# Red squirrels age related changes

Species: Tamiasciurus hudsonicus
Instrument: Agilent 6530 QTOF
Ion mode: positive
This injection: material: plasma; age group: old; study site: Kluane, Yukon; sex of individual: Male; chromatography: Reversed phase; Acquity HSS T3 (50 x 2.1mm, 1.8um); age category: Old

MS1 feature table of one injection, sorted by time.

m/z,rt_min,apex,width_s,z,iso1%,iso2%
155.074,5.63,8.0e3,9,-,-,-
608.249,5.66,1.2e4,5,1,40,8
365.090,5.66,5.6e3,5,1,21,-
69.075,5.66,4.0e3,9,-,-,-
115.081,5.66,6.7e3,8,-,-,-
777.237,5.66,3.3e3,4,1,35,13
61.013,5.67,4.1e3,9,-,-,-
455.156,5.67,3.8e3,5,1,16,-
227.129,5.70,4.1e3,8,-,-,-
137.037,5.74,3.0e3,4,-,-,-
241.143,5.75,3.6e3,3,-,-,-
323.077,5.76,1.7e4,9,1,14,-
116.521,5.76,4.6e3,7,-,-,-
409.141,5.76,5.0e3,6,1,33,12
413.144,5.76,3.1e3,5,-,-,-
137.035,5.77,4.0e3,4,-,-,-
252.089,5.84,6.3e3,12,-,-,-
360.204,5.86,1.8e4,5,1,21,4
274.072,5.86,3.7e3,6,-,-,-
125.061,5.88,7.7e3,5,-,-,-
143.072,5.89,8.0e3,5,-,-,-
118.088,5.90,4.1e3,160,-,-,-
213.111,5.92,4.7e3,11,-,-,-
241.142,5.96,4.6e3,5,1,21,-
438.207,6.01,8.3e3,4,1,33,-
126.979,6.06,3.7e3,24,-,-,-
257.102,6.07,1.0e4,4,-,-,-
223.098,6.07,3.3e3,9,-,-,-
305.158,6.12,1.5e4,4,1,15,5
169.086,6.12,3.0e3,8,-,-,-
283.176,6.13,5.8e3,5,1,14,-
191.069,6.13,3.7e3,5,1,15,-
183.080,6.14,3.3e3,5,-,-,-
373.725,6.17,3.3e3,4,2,40,-
193.086,6.18,4.0e3,8,-,-,-
142.967,6.19,3.1e3,39,-,-,-
116.030,6.23,3.0e3,192,-,-,-
211.096,6.24,5.1e3,6,-,-,-
318.112,6.26,5.5e3,5,-,-,-
416.219,6.30,4.6e3,5,1,29,-
260.186,6.39,6.5e3,5,-,-,-
129.091,6.40,4.0e3,10,-,-,-
126.978,6.42,4.1e3,32,-,-,-
158.004,6.42,4.1e3,142,-,-,-
169.086,6.42,3.6e3,18,1,15,-
233.092,6.44,9.4e3,6,1,16,-
255.077,6.44,4.6e3,5,-,-,-
203.139,6.45,6.8e3,5,-,-,-
385.130,6.51,6.4e3,7,-,-,-
380.172,6.51,3.1e3,7,1,32,-
227.092,6.52,4.1e3,6,-,-,-
171.099,6.54,2.0e4,7,1,11,-
187.097,6.54,4.0e3,8,-,-,-
149.118,6.54,3.6e3,5,-,-,-
209.082,6.55,8.3e3,9,-,-,-
73.066,6.55,3.8e3,7,-,-,-
388.220,6.57,5.9e3,4,2,36,-
239.139,6.57,4.2e3,3,-,-,-
239.135,6.58,3.8e3,7,-,-,-
167.068,6.60,6.1e3,14,-,-,-
197.115,6.61,3.1e3,5,-,-,-
273.087,6.61,9.2e3,6,-,-,-
107.049,6.66,1.5e4,7,1,10,-
149.060,6.66,8.0e3,7,-,-,-
189.053,6.67,1.3e4,7,1,11,-
131.050,6.67,4.9e3,8,-,-,-
369.132,6.68,1.0e4,9,1,27,-
246.170,6.69,4.4e3,3,-,-,-
283.135,6.73,3.3e3,9,1,27,-
311.132,6.73,3.2e3,9,1,30,-
171.100,6.74,9.1e3,4,1,11,-
364.177,6.74,6.6e3,9,1,24,-
329.140,6.75,6.8e3,9,1,26,-
371.169,6.75,5.6e3,7,-,-,-
285.152,6.75,3.3e3,10,-,-,-
385.148,6.76,3.4e3,9,1,22,-
245.186,6.76,3.5e3,6,-,-,-
371.237,6.79,4.0e3,4,-,-,-
83.050,6.79,3.9e3,5,-,-,-
139.112,6.80,1.8e4,5,1,12,-
446.229,6.83,1.6e4,4,1,28,6
389.179,6.85,1.6e4,4,1,21,-
438.207,6.88,1.6e4,6,1,27,11
194.081,6.88,4.9e3,6,-,-,-
216.064,6.89,5.8e3,5,1,20,-
183.063,6.90,2.0e4,7,1,11,-
143.070,6.91,7.4e3,7,1,13,-
225.076,6.91,1.1e4,8,1,14,-
276.127,6.92,3.6e3,8,-,-,-
196.095,6.97,4.9e3,7,-,-,-
255.128,6.97,7.7e3,5,1,19,-
174.114,6.97,4.0e3,7,1,15,-
389.180,7.00,1.6e4,4,1,19,5
216.064,7.02,2.1e4,5,1,12,-
194.084,7.02,1.1e4,6,-,-,-
224.128,7.03,4.5e3,5,-,-,-
385.148,7.04,4.6e3,8,1,22,-
336.181,7.04,4.3e3,6,1,22,-
209.116,7.06,4.4e3,8,1,17,-
184.097,7.09,6.5e3,5,-,-,-
206.080,7.09,5.8e3,5,-,-,-
215.135,7.13,5.1e3,5,-,-,-
349.184,7.16,1.9e4,4,1,15,-
327.203,7.16,5.8e3,3,1,23,-
344.229,7.16,5.4e3,4,1,27,-
195.062,7.16,3.1e3,16,-,-,-
297.138,7.18,8.5e3,5,1,21,-
208.133,7.18,4.6e3,5,-,-,-
225.111,7.21,3.2e3,14,-,-,-
241.105,7.22,6.6e3,10,-,-,-
262.016,7.22,4.9e3,8,-,-,-
211.130,7.24,8.9e3,5,-,-,-
123.526,7.24,6.4e3,8,-,-,-
153.127,7.24,3.4e3,4,-,-,-
205.017,7.25,3.7e3,9,-,-,-
149.060,7.26,3.3e3,8,1,17,-
371.168,7.27,6.5e3,4,-,-,-
293.102,7.31,4.5e3,8,-,-,-
132.102,7.32,5.7e3,11,-,-,-
86.097,7.32,3.3e3,7,-,-,-
174.112,7.32,1.7e4,7,1,12,3
156.102,7.32,5.5e3,7,1,15,-
196.095,7.33,2.1e4,7,-,-,-
209.115,7.33,2.0e4,6,-,-,-
128.107,7.33,7.0e3,7,-,-,-
426.207,7.34,1.5e4,6,1,25,9
280.122,7.37,4.0e3,5,1,21,-
352.176,7.37,3.4e3,5,1,24,-
97.971,7.38,3.4e3,158,-,-,-
371.168,7.41,7.7e3,5,1,17,5
438.206,7.41,5.2e3,5,1,28,12
239.090,7.42,1.2e4,10,-,-,-
199.097,7.42,4.1e3,8,-,-,-
922.010,7.43,1.0e4,1167,-,-,-
215.126,7.43,6.9e3,6,-,-,-
213.110,7.44,4.5e3,7,1,14,-
242.175,7.46,3.8e3,5,-,-,-
167.014,7.47,3.0e3,99,-,-,-
385.147,7.49,1.1e4,6,1,20,-
181.084,7.50,5.4e3,8,-,-,-
165.091,7.51,4.8e3,8,1,20,-
153.127,7.53,1.3e4,5,1,13,-
283.133,7.56,1.6e4,7,1,21,11
329.140,7.56,1.1e4,7,-,-,-
223.094,7.56,1.0e4,10,-,-,-
206.081,7.56,7.9e3,8,-,-,-
311.132,7.56,6.2e3,7,1,26,-
204.159,7.56,4.4e3,5,-,-,-
151.110,7.56,3.2e3,5,-,-,-
228.064,7.57,4.7e3,8,-,-,-
439.158,7.60,5.8e3,5,1,22,-
142.966,7.60,3.4e3,101,-,-,-
215.125,7.60,3.2e3,9,-,-,-
186.113,7.62,8.5e3,5,-,-,-
208.096,7.62,6.0e3,5,-,-,-
273.131,7.62,4.0e3,7,-,-,-
249.111,7.64,4.0e3,7,-,-,-
182.986,7.65,5.7e3,164,-,-,-
167.072,7.67,4.0e3,3,-,-,-
183.101,7.67,8.6e3,6,-,-,-
219.123,7.67,3.7e3,5,1,16,-
241.106,7.68,1.4e4,5,1,12,-
201.112,7.68,5.9e3,12,-,-,-
126.977,7.72,4.0e3,87,-,-,-
180.102,7.74,8.8e3,8,-,-,-
181.092,7.74,3.0e3,4,-,-,-
377.146,7.75,1.4e4,4,1,24,-
181.087,7.80,5.0e3,7,-,-,-
147.058,7.81,1.5e4,6,1,13,-
146.063,7.81,3.4e3,7,-,-,-
147.057,7.82,1.4e4,5,-,-,-
159.000,7.82,3.1e3,114,-,-,-
225.111,7.82,4.0e3,7,1,17,-
307.116,7.84,5.5e3,5,1,19,-
316.139,7.84,3.5e3,7,1,26,-
321.096,7.85,8.6e3,5,-,-,-
210.111,7.87,8.0e3,6,-,-,-
170.117,7.87,5.8e3,6,-,-,-
166.086,7.87,4.7e3,6,-,-,-
208.097,7.87,1.8e4,6,-,-,-
230.080,7.87,1.4e4,6,1,16,-
162.092,7.87,4.3e3,6,-,-,-
188.129,7.87,3.3e3,5,-,-,-
199.097,7.89,1.6e4,6,1,13,-
211.130,7.89,1.4e4,5,1,15,-
153.126,7.89,3.2e3,5,1,13,-
187.096,7.91,1.7e4,5,-,-,-
205.106,7.92,4.1e3,5,-,-,-
159.001,7.92,3.0e3,11,-,-,-
221.079,7.93,3.5e3,6,-,-,-
167.014,7.95,3.2e3,21,-,-,-
157.082,7.97,3.9e3,7,-,-,-
158.996,7.97,3.2e3,5,-,-,-
371.165,7.99,1.4e4,5,1,23,7
319.076,8.00,1.7e4,6,1,15,-
314.122,8.00,4.4e3,6,-,-,-
492.271,8.02,3.0e3,4,3,101,-
393.209,8.07,1.9e4,4,1,19,-
388.254,8.07,6.9e3,5,1,22,-
118.086,8.07,4.1e3,178,-,-,-
